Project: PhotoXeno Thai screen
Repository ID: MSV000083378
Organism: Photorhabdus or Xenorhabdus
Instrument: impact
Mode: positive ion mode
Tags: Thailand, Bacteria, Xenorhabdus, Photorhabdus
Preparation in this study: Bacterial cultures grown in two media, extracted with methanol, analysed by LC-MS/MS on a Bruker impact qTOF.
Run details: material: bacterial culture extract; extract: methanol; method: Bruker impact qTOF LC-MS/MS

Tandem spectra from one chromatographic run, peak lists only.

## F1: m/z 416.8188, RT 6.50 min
Very strong [>50%]: 100.111 | Strong [20-50%]: 128.106 156.101 340.260 354.275 | Medium [5-20%]: 114.090 142.086 199.180 227.176 371.313

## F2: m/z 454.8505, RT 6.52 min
Very strong [>50%]: 142.086 326.244 | Strong [20-50%]: 100.111 114.091 185.165 213.160 340.260 | Medium [5-20%]: 156.102 227.176 327.247

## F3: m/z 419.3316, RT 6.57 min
Very strong [>50%]: 100.111 | Strong [20-50%]: 128.106 142.086 156.101 340.259 | Medium [5-20%]: 114.090 199.180 227.175 354.275 419.336

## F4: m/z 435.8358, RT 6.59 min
Very strong [>50%]: 100.111 435.841 | Strong [20-50%]: 118.067 128.106 129.101 156.101 | Medium [5-20%]: 142.086 372.231 426.836 427.337

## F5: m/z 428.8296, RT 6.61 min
Very strong [>50%]: 100.111 | Strong [20-50%]: 128.106 156.102 428.834 | Medium [5-20%]: 129.102 199.180 227.176 354.275 371.312 426.344

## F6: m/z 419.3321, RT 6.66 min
Very strong [>50%]: 100.111 128.106 142.086 156.101 340.259 | Strong [20-50%]: 114.090 213.160 227.175 326.244 419.336

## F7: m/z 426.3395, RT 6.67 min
Very strong [>50%]: 100.111 | Strong [20-50%]: 156.102 | Medium [5-20%]: 101.114 128.106 199.180 227.176 354.275 368.291 371.313 426.344

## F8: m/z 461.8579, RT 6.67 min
Very strong [>50%]: 100.111 142.086 326.244 340.260 | Strong [20-50%]: 114.090 185.165 213.160 227.175 | Medium [5-20%]: 156.102 327.247

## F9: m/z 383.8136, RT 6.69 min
Very strong [>50%]: 100.111 128.106 156.101 | Medium [5-20%]: 101.114 129.107 157.105 283.202 320.269 | Weak [<5%]: 258.229 382.303

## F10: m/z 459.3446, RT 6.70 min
Very strong [>50%]: 100.111 142.086 326.244 340.259 | Strong [20-50%]: 114.090 185.165 213.160 | Medium [5-20%]: 156.102 227.175 327.247

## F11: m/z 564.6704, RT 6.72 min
Very strong [>50%]: 310.213 328.224 | Strong [20-50%]: 441.307 | Medium [5-20%]: 197.129 284.196 311.215 329.227 442.310 561.940 562.440

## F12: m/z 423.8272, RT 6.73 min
Very strong [>50%]: 100.111 | Strong [20-50%]: 128.106 156.101 354.275 | Medium [5-20%]: 101.114 142.086 199.180 227.176 355.278 371.313

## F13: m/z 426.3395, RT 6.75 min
Very strong [>50%]: 100.111 | Strong [20-50%]: 128.106 156.101 354.275 | Medium [5-20%]: 101.114 199.180 227.176 283.202 340.259 426.344

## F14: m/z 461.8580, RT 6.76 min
Very strong [>50%]: 340.259 | Strong [20-50%]: 100.111 142.086 227.175 326.244 | Medium [5-20%]: 114.091 199.180 213.160 235.180 341.263

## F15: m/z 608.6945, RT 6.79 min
Very strong [>50%]: 374.211 487.295 | Strong [20-50%]: 133.086 | Medium [5-20%]: 124.080 155.098 177.112 221.139 261.126 375.214 488.299

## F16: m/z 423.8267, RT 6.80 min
Very strong [>50%]: 100.111 | Strong [20-50%]: 128.106 156.101 340.259 | Medium [5-20%]: 142.086 185.165 199.180 227.175 354.275 385.328

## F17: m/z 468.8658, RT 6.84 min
Very strong [>50%]: 100.111 142.086 326.244 340.260 | Strong [20-50%]: 114.090 156.101 185.165 213.160 227.175 354.275

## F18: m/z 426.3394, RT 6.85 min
Very strong [>50%]: 100.111 | Strong [20-50%]: 128.106 156.101 354.275 | Medium [5-20%]: 142.086 199.180 227.175 340.259 385.328 426.344

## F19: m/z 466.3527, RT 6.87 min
Very strong [>50%]: 100.111 142.086 326.244 340.259 | Strong [20-50%]: 114.090 156.102 185.165 213.160 227.175 354.275

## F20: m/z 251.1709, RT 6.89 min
Very strong [>50%]: 139.086 | Strong [20-50%]: 95.084 110.059 | Medium [5-20%]: 129.101 130.085 140.090 154.065 181.076 209.071 227.081

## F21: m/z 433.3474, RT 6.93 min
Very strong [>50%]: 100.111 | Strong [20-50%]: 156.101 354.275 | Medium [5-20%]: 101.114 128.106 199.181 227.175 283.202 385.329 433.352

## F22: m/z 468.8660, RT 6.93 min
Very strong [>50%]: 100.111 142.086 326.244 340.260 | Strong [20-50%]: 114.091 156.101 185.165 213.160 227.175 354.275

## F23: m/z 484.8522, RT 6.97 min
Very strong [>50%]: 100.111 118.068 142.086 358.216 372.231 | Strong [20-50%]: 114.090 156.101 326.244 340.259 484.859

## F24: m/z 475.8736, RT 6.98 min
Very strong [>50%]: 100.111 340.259 | Strong [20-50%]: 128.106 142.086 156.101 354.275 | Medium [5-20%]: 213.160 227.175 326.244 341.262

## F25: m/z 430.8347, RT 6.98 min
Very strong [>50%]: 100.111 | Strong [20-50%]: 128.106 156.102 354.275 | Medium [5-20%]: 199.180 227.175 258.229 283.202 368.291 385.329

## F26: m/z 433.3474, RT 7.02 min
Very strong [>50%]: 100.111 156.102 354.275 | Strong [20-50%]: 128.106 | Medium [5-20%]: 199.180 227.175 283.202 355.279 385.329 433.352

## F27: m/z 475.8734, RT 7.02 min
Very strong [>50%]: 100.111 340.259 | Strong [20-50%]: 142.086 156.102 326.244 354.275 | Medium [5-20%]: 114.090 128.106 213.160 227.175

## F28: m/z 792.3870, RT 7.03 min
Very strong [>50%]: 413.182 512.250 | Strong [20-50%]: 130.064 159.092 296.124 312.134 414.185 431.193 513.253 530.261

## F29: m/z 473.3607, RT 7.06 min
Very strong [>50%]: 100.111 340.259 | Strong [20-50%]: 114.090 142.086 156.101 213.160 227.175 326.244 354.275 | Medium [5-20%]: 128.106

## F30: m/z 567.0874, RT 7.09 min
Very strong [>50%]: 102.066 124.080 133.085 177.112 | Strong [20-50%]: 146.094 155.099 199.124 221.137 | Medium [5-20%]: 243.148 265.167

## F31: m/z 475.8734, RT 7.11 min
Very strong [>50%]: 100.111 340.259 | Strong [20-50%]: 114.090 142.086 156.102 326.244 354.275 | Medium [5-20%]: 128.106 213.160 227.176

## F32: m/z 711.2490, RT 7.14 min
Very strong [>50%]: 647.258 | Strong [20-50%]: 648.261 711.256 | Medium [5-20%]: 159.092 324.134 340.259 510.212 550.206 649.264 | Weak [<5%]: 364.125

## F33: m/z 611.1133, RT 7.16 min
Very strong [>50%]: 133.085 177.112 | Strong [20-50%]: 102.066 124.080 146.093 155.098 199.126 221.138 | Medium [5-20%]: 168.106 265.165

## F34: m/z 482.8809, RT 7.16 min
Very strong [>50%]: 100.111 | Strong [20-50%]: 128.106 156.102 340.260 354.275 | Medium [5-20%]: 142.086 199.180 213.159 227.175 482.886

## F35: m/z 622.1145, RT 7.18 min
Very strong [>50%]: 124.080 133.085 177.112 374.211 | Strong [20-50%]: 102.066 146.093 155.099 199.126 221.138 501.310

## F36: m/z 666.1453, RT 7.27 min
Very strong [>50%]: 133.086 | Strong [20-50%]: 102.066 124.080 146.093 155.099 177.113 199.125 221.139 326.243 | Medium [5-20%]: 159.092

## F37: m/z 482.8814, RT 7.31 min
Very strong [>50%]: 100.111 340.259 | Strong [20-50%]: 142.086 156.101 354.275 | Medium [5-20%]: 128.106 199.180 227.175 341.263 482.886

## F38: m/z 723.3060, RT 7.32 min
Very strong [>50%]: 159.092 | Strong [20-50%]: 388.165 | Medium [5-20%]: 124.080 133.085 160.095 187.086 345.170 373.166 406.176 | Weak [<5%]: 389.169

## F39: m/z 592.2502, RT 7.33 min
Very strong [>50%]: 102.066 124.080 133.085 | Strong [20-50%]: 146.093 177.112 | Medium [5-20%]: 144.077 155.098 166.090 168.107 358.216

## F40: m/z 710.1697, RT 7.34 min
Very strong [>50%]: 133.085 177.112 | Strong [20-50%]: 102.066 124.080 146.094 155.099 166.090 199.124 221.138 326.243

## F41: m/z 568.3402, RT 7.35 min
Very strong [>50%]: 133.085 177.112 | Strong [20-50%]: 102.066 124.080 146.093 155.099 221.138 | Medium [5-20%]: 166.090 168.107 199.125

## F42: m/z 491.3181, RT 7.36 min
Very strong [>50%]: 100.111 128.106 | Strong [20-50%]: 156.102 | Medium [5-20%]: 101.114 114.091 199.181 224.165 227.175 283.201 354.275

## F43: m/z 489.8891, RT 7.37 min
Very strong [>50%]: 100.111 | Strong [20-50%]: 128.106 156.101 340.260 354.275 | Medium [5-20%]: 227.176 283.202 355.278 368.291 489.895

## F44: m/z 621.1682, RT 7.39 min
Very strong [>50%]: 124.080 133.085 177.112 | Strong [20-50%]: 102.066 146.093 155.099 199.125 221.138 | Medium [5-20%]: 144.076 168.107

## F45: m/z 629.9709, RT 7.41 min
Very strong [>50%]: 124.080 133.085 177.112 | Strong [20-50%]: 102.066 146.093 155.098 221.138 | Medium [5-20%]: 168.107 199.125 243.151

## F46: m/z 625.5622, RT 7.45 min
Very strong [>50%]: 133.085 177.112 | Strong [20-50%]: 102.066 124.080 146.093 155.098 199.125 221.138 243.152 | Medium [5-20%]: 168.107

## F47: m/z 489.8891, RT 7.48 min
Very strong [>50%]: 100.111 | Strong [20-50%]: 156.102 340.260 354.275 | Medium [5-20%]: 128.106 133.085 199.181 227.176 368.292 489.894

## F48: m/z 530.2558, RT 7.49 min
Very strong [>50%]: 100.111 | Strong [20-50%]: 102.066 128.106 133.085 340.260 354.275 | Medium [5-20%]: 114.090 124.080 142.086 156.102

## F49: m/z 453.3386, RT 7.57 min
Very strong [>50%]: 100.111 | Strong [20-50%]: 196.133 210.149 340.259 453.344 | Medium [5-20%]: 101.113 185.165 213.159 227.176 341.262

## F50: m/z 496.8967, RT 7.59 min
Very strong [>50%]: 100.111 354.275 | Strong [20-50%]: 128.106 156.102 | Medium [5-20%]: 199.181 227.176 283.202 355.278 368.291 496.901

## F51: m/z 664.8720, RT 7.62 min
Very strong [>50%]: 102.066 124.080 133.085 177.112 | Strong [20-50%]: 146.093 155.098 221.138 | Medium [5-20%]: 166.090 168.107 426.316

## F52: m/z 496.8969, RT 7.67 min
Very strong [>50%]: 100.111 | Strong [20-50%]: 133.085 156.101 354.275 | Medium [5-20%]: 102.066 128.107 177.113 199.180 241.191 368.291

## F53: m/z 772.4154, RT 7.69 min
Very strong [>50%]: 133.085 159.092 263.142 312.134 | Strong [20-50%]: 102.066 146.093 177.112 395.173 413.181 512.251

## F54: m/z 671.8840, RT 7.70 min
Very strong [>50%]: 133.085 177.112 326.244 342.202 439.328 | Strong [20-50%]: 102.067 124.080 146.093 453.343 455.287

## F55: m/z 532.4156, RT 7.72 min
Very strong [>50%]: 102.066 124.080 133.085 | Strong [20-50%]: 100.111 146.093 155.098 177.112 326.244 340.259 | Medium [5-20%]: 142.086

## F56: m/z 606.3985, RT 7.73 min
Very strong [>50%]: 114.090 142.086 372.231 | Strong [20-50%]: 100.111 118.068 485.316 | Medium [5-20%]: 133.085 255.171 259.148 373.235

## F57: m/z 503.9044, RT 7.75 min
Very strong [>50%]: 100.111 368.291 | Strong [20-50%]: 156.102 | Medium [5-20%]: 128.106 213.196 241.191 283.202 369.294 383.817 503.910

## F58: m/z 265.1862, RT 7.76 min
Very strong [>50%]: 139.086 | Strong [20-50%]: 110.059 | Medium [5-20%]: 140.089 | Weak [<5%]: 111.091 115.054 130.064 140.069 151.085 191.086 203.084

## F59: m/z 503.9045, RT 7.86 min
Very strong [>50%]: 100.111 | Strong [20-50%]: 147.113 156.101 368.290 | Medium [5-20%]: 128.106 130.085 213.197 241.191 369.293 503.909

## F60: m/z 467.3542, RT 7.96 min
Very strong [>50%]: 129.102 130.086 147.112 | Strong [20-50%]: 100.111 296.258 | Medium [5-20%]: 95.084 124.079 224.166 297.262 340.259

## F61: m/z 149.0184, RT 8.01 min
Very strong [>50%]: 103.053 121.038 149.022 | Medium [5-20%]: 102.047 104.057 120.939 122.040 131.048 132.067 134.096

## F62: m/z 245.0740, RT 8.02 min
Very strong [>50%]: 184.206 | Strong [20-50%]: 120.080 | Medium [5-20%]: 97.063 97.100 98.057 115.054 116.966 141.999 149.020 185.207

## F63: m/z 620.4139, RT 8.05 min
Very strong [>50%]: 102.066 114.090 133.085 142.086 372.231 | Strong [20-50%]: 100.111 118.068 124.080 177.112 499.330

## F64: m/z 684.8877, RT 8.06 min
Very strong [>50%]: 124.080 133.086 177.112 370.234 | Strong [20-50%]: 102.066 146.093 159.092 253.154 388.165 483.318

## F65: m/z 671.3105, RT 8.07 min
Very strong [>50%]: 326.244 439.328 | Strong [20-50%]: 312.228 | Medium [5-20%]: 102.066 133.085 159.092 196.133 213.160 327.247 552.411

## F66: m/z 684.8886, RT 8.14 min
Very strong [>50%]: 340.259 453.343 | Medium [5-20%]: 100.111 341.262 454.346 566.427 | Weak [<5%]: 196.133 213.160 227.175 567.430

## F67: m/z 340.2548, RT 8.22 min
Very strong [>50%]: 100.111 | Strong [20-50%]: 114.090 326.244 | Medium [5-20%]: 105.069 150.129 185.165 196.133 210.149 213.159 340.259

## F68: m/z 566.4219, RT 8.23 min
Very strong [>50%]: 102.066 124.080 133.085 210.149 326.244 | Strong [20-50%]: 146.093 177.112 566.427 | Medium [5-20%]: 144.076 213.160

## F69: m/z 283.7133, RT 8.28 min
Very strong [>50%]: 248.107 | Strong [20-50%]: 174.055 189.078 220.112 249.110 280.134 | Medium [5-20%]: 100.111 117.069 203.085 281.137

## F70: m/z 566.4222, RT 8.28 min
Very strong [>50%]: 102.066 124.080 133.085 | Strong [20-50%]: 144.076 146.093 177.112 210.149 | Medium [5-20%]: 155.099 166.091 326.244

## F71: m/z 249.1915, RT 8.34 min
Very strong [>50%]: 100.112 103.053 | Strong [20-50%]: 95.084 115.053 120.079 147.997 153.894 172.171 233.205 242.151

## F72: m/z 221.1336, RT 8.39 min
Very strong [>50%]: 121.029 149.023 | Medium [5-20%]: 104.057 105.067 120.041 120.080 133.102 134.955 192.090 205.098

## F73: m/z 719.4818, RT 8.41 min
Very strong [>50%]: 133.085 358.216 | Strong [20-50%]: 102.066 118.068 124.080 217.137 245.131 359.219 471.300 | Medium [5-20%]: 146.093

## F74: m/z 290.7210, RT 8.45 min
Very strong [>50%]: 100.111 | Strong [20-50%]: 129.102 | Medium [5-20%]: 101.114 114.090 157.137 185.164 199.181 288.290 | Weak [<5%]: 210.147 213.161

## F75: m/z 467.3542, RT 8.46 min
Very strong [>50%]: 100.111 130.085 147.112 | Strong [20-50%]: 129.101 210.149 298.274 340.260 467.359 | Medium [5-20%]: 224.164 280.263

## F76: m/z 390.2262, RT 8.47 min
Very strong [>50%]: 196.133 220.168 326.243 | Strong [20-50%]: 114.090 142.086 150.129 185.165 213.160 235.180 276.709

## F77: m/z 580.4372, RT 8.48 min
Very strong [>50%]: 102.066 124.080 133.086 | Strong [20-50%]: 146.093 177.113 210.149 340.259 | Medium [5-20%]: 100.111 129.102 580.443

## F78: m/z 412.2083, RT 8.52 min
Very strong [>50%]: 100.110 118.067 130.065 | Strong [20-50%]: 114.091 142.085 185.165 196.133 213.160 270.216 358.216

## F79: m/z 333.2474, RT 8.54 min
Very strong [>50%]: 220.168 326.244 | Strong [20-50%]: 142.087 150.130 185.164 196.134 213.159 276.710 | Medium [5-20%]: 114.090 317.074

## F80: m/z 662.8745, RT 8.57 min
Very strong [>50%]: 124.080 133.085 177.112 | Strong [20-50%]: 102.066 144.076 146.093 155.098 166.090 221.139 342.202

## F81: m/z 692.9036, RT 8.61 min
Very strong [>50%]: 124.080 133.085 177.112 | Strong [20-50%]: 102.066 144.076 146.094 159.092 285.124 302.150 388.166

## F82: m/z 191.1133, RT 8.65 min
Very strong [>50%]: 105.069 | Strong [20-50%]: 135.043 | Medium [5-20%]: 103.055 105.045 106.071 107.049 119.046 135.093 150.080 164.108

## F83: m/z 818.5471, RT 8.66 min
Very strong [>50%]: 358.216 471.299 | Strong [20-50%]: 133.086 196.133 217.137 245.131 359.219 584.384 | Medium [5-20%]: 118.068 472.303

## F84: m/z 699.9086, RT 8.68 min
Very strong [>50%]: 133.085 326.243 453.345 | Strong [20-50%]: 102.066 124.079 146.093 177.112 340.259 | Medium [5-20%]: 221.139 300.135

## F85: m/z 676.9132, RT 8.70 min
Very strong [>50%]: 124.080 129.101 133.085 201.124 343.198 356.217 | Strong [20-50%]: 102.066 177.112 328.223 469.302

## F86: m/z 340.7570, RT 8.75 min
Very strong [>50%]: 100.111 102.090 114.091 | Medium [5-20%]: 129.101 142.086 150.127 157.137 196.135 227.176 326.248

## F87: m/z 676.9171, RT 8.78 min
Very strong [>50%]: 124.080 133.085 | Strong [20-50%]: 102.066 117.090 146.093 177.112 672.278 673.281 | Medium [5-20%]: 155.099 221.139

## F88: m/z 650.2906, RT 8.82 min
Very strong [>50%]: 102.066 124.080 133.085 159.092 | Strong [20-50%]: 116.070 120.080 146.093 177.112 285.123 321.160

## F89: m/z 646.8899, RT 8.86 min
Very strong [>50%]: 124.080 133.085 | Strong [20-50%]: 102.067 146.093 155.098 168.107 177.112 | Medium [5-20%]: 144.076 166.090 199.126

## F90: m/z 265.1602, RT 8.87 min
Very strong [>50%]: 115.053 | Strong [20-50%]: 178.077 191.085 193.100 | Medium [5-20%]: 106.064 116.057 130.064 158.059 165.069 219.081

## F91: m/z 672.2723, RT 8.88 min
Very strong [>50%]: 129.101 239.139 328.223 356.218 | Strong [20-50%]: 172.133 182.118 187.108 200.128 329.182 469.302

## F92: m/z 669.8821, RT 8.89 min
Very strong [>50%]: 356.218 469.302 | Strong [20-50%]: 129.102 239.139 328.223 570.329 | Medium [5-20%]: 133.085 200.128 357.222 570.830

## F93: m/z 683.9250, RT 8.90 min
Very strong [>50%]: 370.234 483.318 | Strong [20-50%]: 133.085 201.124 253.155 271.165 342.238 343.198 356.217 680.877

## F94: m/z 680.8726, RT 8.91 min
Very strong [>50%]: 370.234 483.318 | Strong [20-50%]: 124.080 133.085 253.155 271.165 342.239 343.198 356.219 680.878

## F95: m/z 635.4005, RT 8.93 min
Very strong [>50%]: 102.066 124.080 133.085 177.112 633.268 | Strong [20-50%]: 117.091 146.093 246.145 370.234 483.317

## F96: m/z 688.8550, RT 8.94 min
Very strong [>50%]: 102.066 124.080 133.085 177.112 370.234 | Strong [20-50%]: 253.154 342.239 343.199 388.166 483.317

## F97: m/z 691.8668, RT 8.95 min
Very strong [>50%]: 133.085 177.113 | Strong [20-50%]: 102.066 117.090 124.079 144.076 146.093 253.155 370.234 483.317

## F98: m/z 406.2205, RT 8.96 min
Very strong [>50%]: 100.111 | Medium [5-20%]: 114.090 157.137 210.149 227.175 234.183 235.181 290.726 340.259 354.275

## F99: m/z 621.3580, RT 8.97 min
Very strong [>50%]: 102.066 124.080 133.085 | Strong [20-50%]: 117.090 144.077 146.093 177.112 | Medium [5-20%]: 155.099 166.090 168.107

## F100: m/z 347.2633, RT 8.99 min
Very strong [>50%]: 100.110 | Strong [20-50%]: 129.101 210.149 227.174 340.258 | Medium [5-20%]: 101.113 114.093 142.086 213.158 221.095

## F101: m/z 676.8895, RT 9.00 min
Very strong [>50%]: 133.085 177.112 356.218 | Strong [20-50%]: 102.066 117.090 124.080 146.093 239.138 328.223 469.302

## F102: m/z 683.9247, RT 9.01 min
Very strong [>50%]: 133.085 | Strong [20-50%]: 102.066 117.090 124.080 144.076 146.093 177.112 343.198 370.234 483.317

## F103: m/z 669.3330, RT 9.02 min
Very strong [>50%]: 102.066 124.080 133.085 | Strong [20-50%]: 144.077 146.094 177.112 | Medium [5-20%]: 117.091 155.098 166.090 168.107

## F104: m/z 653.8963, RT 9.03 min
Very strong [>50%]: 133.085 | Strong [20-50%]: 102.066 124.080 146.093 155.098 177.112 | Medium [5-20%]: 117.090 144.076 166.090 221.138

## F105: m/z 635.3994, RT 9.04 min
Very strong [>50%]: 124.080 133.085 177.112 | Strong [20-50%]: 102.066 146.093 | Medium [5-20%]: 117.090 144.076 155.099 168.107 221.138

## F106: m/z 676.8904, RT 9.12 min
Very strong [>50%]: 124.080 133.085 177.112 370.233 | Strong [20-50%]: 102.066 146.094 253.155 342.239 356.218 483.318

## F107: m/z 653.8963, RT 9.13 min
Very strong [>50%]: 124.080 133.085 177.112 342.202 455.287 | Strong [20-50%]: 102.066 146.093 314.207 356.218 568.362

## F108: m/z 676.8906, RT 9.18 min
Very strong [>50%]: 370.233 483.317 | Strong [20-50%]: 129.102 253.154 342.238 371.236 | Medium [5-20%]: 133.085 214.144 271.165 484.320

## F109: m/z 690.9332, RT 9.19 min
Very strong [>50%]: 133.085 384.249 497.333 | Strong [20-50%]: 201.124 267.170 343.198 356.255 370.233 687.884 688.387

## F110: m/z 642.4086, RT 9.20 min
Very strong [>50%]: 124.080 133.085 | Strong [20-50%]: 102.066 117.090 146.093 155.098 177.112 246.145 384.249 497.332

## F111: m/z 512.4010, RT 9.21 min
Very strong [>50%]: 130.086 147.112 512.406 | Strong [20-50%]: 102.067 124.080 129.101 133.085 338.304 | Medium [5-20%]: 155.099 339.308

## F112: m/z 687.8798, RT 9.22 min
Very strong [>50%]: 102.066 124.080 133.085 253.154 370.233 | Strong [20-50%]: 182.118 201.123 271.165 343.198 384.249

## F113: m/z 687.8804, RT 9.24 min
Very strong [>50%]: 133.085 | Strong [20-50%]: 99.079 102.066 124.080 146.093 177.112 253.155 271.165 370.233 687.886

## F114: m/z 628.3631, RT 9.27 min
Very strong [>50%]: 102.066 124.080 133.085 253.155 | Strong [20-50%]: 146.093 177.112 182.117 232.129 271.165 370.234

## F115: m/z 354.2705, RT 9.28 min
Very strong [>50%]: 100.111 105.032 352.261 | Strong [20-50%]: 114.090 116.106 207.079 228.072 340.261 354.272 | Medium [5-20%]: 253.083

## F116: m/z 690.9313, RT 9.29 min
Very strong [>50%]: 133.085 177.112 | Strong [20-50%]: 102.066 117.090 124.080 146.093 | Medium [5-20%]: 155.098 166.090 221.139 370.235

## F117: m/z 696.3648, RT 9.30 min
Very strong [>50%]: 102.066 124.080 133.085 | Strong [20-50%]: 117.090 146.093 166.090 177.112 | Medium [5-20%]: 144.077 155.099 696.373

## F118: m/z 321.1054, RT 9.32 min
Very strong [>50%]: 321.110 | Strong [20-50%]: 105.033 193.019 263.036 | Medium [5-20%]: 106.036 117.000 124.022 142.036 175.006 179.086
